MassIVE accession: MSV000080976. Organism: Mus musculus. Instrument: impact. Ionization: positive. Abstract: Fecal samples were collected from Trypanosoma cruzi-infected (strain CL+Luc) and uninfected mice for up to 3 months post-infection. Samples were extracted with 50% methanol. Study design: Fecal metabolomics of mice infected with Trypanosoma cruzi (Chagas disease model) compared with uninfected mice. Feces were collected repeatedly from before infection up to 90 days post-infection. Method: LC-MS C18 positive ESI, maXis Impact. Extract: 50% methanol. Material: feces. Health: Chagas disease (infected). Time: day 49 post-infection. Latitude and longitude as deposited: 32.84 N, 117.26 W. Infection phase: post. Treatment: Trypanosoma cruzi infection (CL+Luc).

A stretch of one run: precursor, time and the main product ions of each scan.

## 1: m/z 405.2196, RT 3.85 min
120.085  4
202.087  9
333.191  100
334.193  13
402.264  7
403.269  4

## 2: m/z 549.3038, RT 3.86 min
100.080  15
116.075  28
120.085  21
146.085  100
147.089  8
239.179  18
259.168  70
260.171  10
263.142  41
287.163  30

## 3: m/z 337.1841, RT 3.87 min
120.084  4
124.080  16
136.080  34
137.082  5
164.074  100
165.078  9
182.085  21

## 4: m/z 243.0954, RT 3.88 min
130.070  10
145.080  19
170.075  25
172.091  100
173.094  10
190.100  6
198.070  80
199.071  7
200.086  11
216.080  71

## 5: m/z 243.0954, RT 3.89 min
118.069  6
130.069  11
145.080  20
170.075  24
172.091  100
173.094  8
198.070  76
199.073  9
200.086  13
216.080  60

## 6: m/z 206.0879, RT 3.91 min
91.057  5
107.054  18
118.070  3
128.053  21
129.055  4
132.048  11
146.064  100
147.068  4
156.976  4
174.987  9

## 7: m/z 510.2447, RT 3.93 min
180.105  40
188.038  25
215.129  30
260.060  45
273.170  34
331.210  38
357.226  100
358.233  23
376.140  28
434.183  25

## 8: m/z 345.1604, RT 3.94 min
110.076  7
119.088  6
130.069  6
147.119  10
159.094  6
215.126  6
273.133  100
274.136  12
287.152  15
327.107  5

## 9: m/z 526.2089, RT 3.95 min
86.103  47
110.073  43
120.084  62
137.063  66
180.105  100
206.117  48
283.173  42
322.179  44
350.173  90
410.123  47

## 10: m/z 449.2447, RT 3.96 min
110.075  6
120.086  7
124.079  6
164.073  6
180.105  11
308.116  23
309.119  7
377.166  9
377.217  100
378.220  22

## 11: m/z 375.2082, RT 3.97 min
303.180  100
304.183  14

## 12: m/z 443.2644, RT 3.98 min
107.053  16
130.127  24
206.121  100
207.124  15
277.194  8
278.178  24
279.179  4
295.204  44
296.207  8
297.190  3

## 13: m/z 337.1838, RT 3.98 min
124.080  16
136.080  31
164.074  100
165.077  8
181.101  3
182.085  20

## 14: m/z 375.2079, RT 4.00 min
303.180  100
304.183  16

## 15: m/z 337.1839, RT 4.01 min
124.080  17
131.091  3
136.080  35
138.097  3
164.074  100
165.077  9
181.100  4
182.084  22
281.007  4

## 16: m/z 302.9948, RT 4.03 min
177.016  47
180.106  43
189.966  26
193.976  30
207.978  51
225.988  66
235.003  100
236.005  42
236.998  36
243.999  80

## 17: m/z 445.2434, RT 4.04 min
72.087  6
137.064  66
138.067  6
179.074  12
250.147  100
251.150  17
267.173  72
268.177  12

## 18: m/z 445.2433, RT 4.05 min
72.087  6
137.064  79
138.067  7
179.074  14
250.147  100
251.150  17
267.174  66
268.177  11

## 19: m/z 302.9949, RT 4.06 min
177.015  51
180.105  33
193.977  40
207.976  45
225.987  70
235.002  100
236.006  40
236.998  27
243.998  89
245.001  25

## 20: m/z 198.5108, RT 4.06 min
158.975  25
163.998  100
164.020  34
173.001  71
176.007  15
176.989  18
177.014  44
187.002  18
191.033  26
193.975  47

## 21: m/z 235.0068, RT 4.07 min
97.015  10
110.076  12
125.009  6
164.021  18
177.016  11
191.031  6
193.976  5
207.008  3
207.993  7
235.003  100

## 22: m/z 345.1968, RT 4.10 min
273.170  100
274.173  10

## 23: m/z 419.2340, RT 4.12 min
347.206  100
348.212  14

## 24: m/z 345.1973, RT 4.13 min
273.170  100
274.174  12

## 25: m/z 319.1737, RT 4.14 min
106.070  6
134.064  17
135.071  10
148.080  100
149.085  14
166.090  69
176.074  18
194.085  70
195.089  6
235.003  8

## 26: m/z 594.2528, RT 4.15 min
126.026  27
208.067  34
227.145  22
281.008  50
335.239  66
337.255  33
460.253  60
462.269  74
478.264  100
479.267  31

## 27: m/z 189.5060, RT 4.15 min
156.007  20
163.996  100
173.002  67
177.012  40

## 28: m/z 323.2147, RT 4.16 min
59.056  9
93.075  7
103.080  29
119.091  8
131.075  100
136.079  8
148.079  10
207.976  7
216.106  7
235.003  18

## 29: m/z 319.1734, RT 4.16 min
106.070  7
124.081  6
134.064  18
135.071  7
136.080  6
148.080  100
149.085  10
166.090  56
176.075  19
194.085  60

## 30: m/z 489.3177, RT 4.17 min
86.102  29
116.075  22
120.085  45
121.089  5
229.158  20
233.168  100
234.170  20
261.163  46
262.166  11

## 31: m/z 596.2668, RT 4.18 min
126.026  14
208.067  11
227.146  12
319.245  14
337.255  45
338.258  13
462.269  100
463.272  31
464.270  8
480.280  8

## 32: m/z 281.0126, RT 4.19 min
177.015  43
181.976  28
189.015  57
193.976  19
232.987  29
235.002  100
236.006  13
236.999  8
260.981  8
278.992  51

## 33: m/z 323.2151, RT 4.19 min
59.055  9
103.081  37
105.075  8
119.090  7
131.075  100
133.104  15
164.074  11
166.089  13
216.103  7
258.118  9

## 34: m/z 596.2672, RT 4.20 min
126.026  15
208.068  12
227.146  12
319.245  14
337.255  47
338.259  12
462.269  100
463.272  31
464.271  7
480.279  8

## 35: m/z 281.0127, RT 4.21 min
177.016  41
181.977  24
189.015  49
193.976  19
232.987  23
235.003  100
236.006  12
236.999  6
260.982  7
278.992  39

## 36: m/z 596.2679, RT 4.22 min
126.026  15
208.067  12
227.147  12
319.245  15
337.255  45
338.258  13
462.269  100
463.272  33
464.270  7
480.279  7

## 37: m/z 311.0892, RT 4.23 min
92.054  19
108.049  36
154.065  11
155.073  7
156.016  40
156.081  100
157.083  5
173.062  6
218.026  10
245.106  10

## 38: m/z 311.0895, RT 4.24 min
92.055  20
108.049  39
154.065  12
155.072  7
156.015  37
156.081  100
173.062  8
218.027  8
245.106  11
249.989  7

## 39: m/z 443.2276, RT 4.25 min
117.037  5
137.063  11
145.033  41
149.062  5
177.058  100
178.062  11
250.147  15
267.173  16
268.177  5
441.237  4

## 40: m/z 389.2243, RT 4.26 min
317.196  100
318.199  13

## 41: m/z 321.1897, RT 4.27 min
108.085  75
126.096  29
136.080  81
148.080  57
150.095  100
166.091  33
168.106  79
178.089  42
194.084  39
196.100  27

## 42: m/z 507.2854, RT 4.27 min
126.026  41
144.106  18
175.153  12
185.136  13
203.146  19
221.157  42
381.277  13
382.261  100
383.264  23
435.258  27

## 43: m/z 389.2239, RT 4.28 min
317.196  100
318.200  18

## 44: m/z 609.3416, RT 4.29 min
358.154  16
359.163  100
360.166  27
462.269  18
464.221  12
466.235  52
467.241  30
468.249  24
482.229  14
591.319  19

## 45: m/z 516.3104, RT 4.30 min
126.026  100
159.120  23
161.137  24
208.067  23
319.245  27
337.255  69
355.266  22
462.268  72
463.272  20
480.280  28

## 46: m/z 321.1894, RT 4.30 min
108.085  72
126.096  27
136.080  65
148.080  74
150.096  100
166.090  57
168.106  51
178.090  35
194.083  51
196.100  20

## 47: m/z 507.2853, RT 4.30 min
126.026  50
137.100  19
144.106  22
185.136  18
203.147  34
221.157  60
381.277  20
382.261  100
383.264  27
435.258  53

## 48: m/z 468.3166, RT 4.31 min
110.076  49
156.081  100
157.083  8
166.091  6
180.106  17
187.149  9
344.177  18
345.182  24
422.303  13
466.289  10

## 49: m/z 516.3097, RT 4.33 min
126.026  97
159.121  33
208.067  35
319.244  32
337.255  92
338.258  24
355.264  26
462.271  100
463.272  33
480.278  40

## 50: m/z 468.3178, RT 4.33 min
107.091  7
110.076  73
156.081  100
157.083  14
159.121  7
180.106  38
342.158  8
344.176  30
345.182  27
422.300  12

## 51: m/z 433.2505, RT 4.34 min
247.089  4
351.189  3
361.222  100
362.225  18

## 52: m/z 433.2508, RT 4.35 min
229.077  3
247.090  4
361.222  100
362.226  22
363.229  3

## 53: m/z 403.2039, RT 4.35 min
273.132  3
273.169  9
331.175  100
332.178  18
345.191  9

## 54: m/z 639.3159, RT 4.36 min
345.147  100
346.151  26
347.153  3
470.231  12
471.233  3
514.220  4
522.247  3
536.236  5
538.238  5
542.254  8

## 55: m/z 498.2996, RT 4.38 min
86.101  5
125.004  6
126.026  12
184.077  100
185.078  5
208.067  5
213.166  5
227.146  5
337.256  11
462.269  14

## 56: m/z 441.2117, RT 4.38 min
117.037  4
145.032  29
146.035  4
149.063  4
177.058  100
178.062  11
265.158  10

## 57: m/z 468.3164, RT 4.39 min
95.065  3
110.075  50
111.080  5
156.081  100
157.084  7
180.106  22
347.162  5
422.300  10
423.308  5
466.295  4

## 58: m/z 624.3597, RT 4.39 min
373.178  69
374.181  20
464.220  33
465.225  30
466.235  100
467.241  53
468.248  31
589.304  16
591.318  33
622.028  20

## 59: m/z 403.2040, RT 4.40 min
109.108  5
110.074  5
133.105  6
173.099  5
173.138  5
177.061  5
273.173  8
331.175  100
332.181  11
345.192  12

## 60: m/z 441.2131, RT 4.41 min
117.038  4
145.032  33
146.037  3
149.064  4
177.058  100
178.062  11
265.158  11
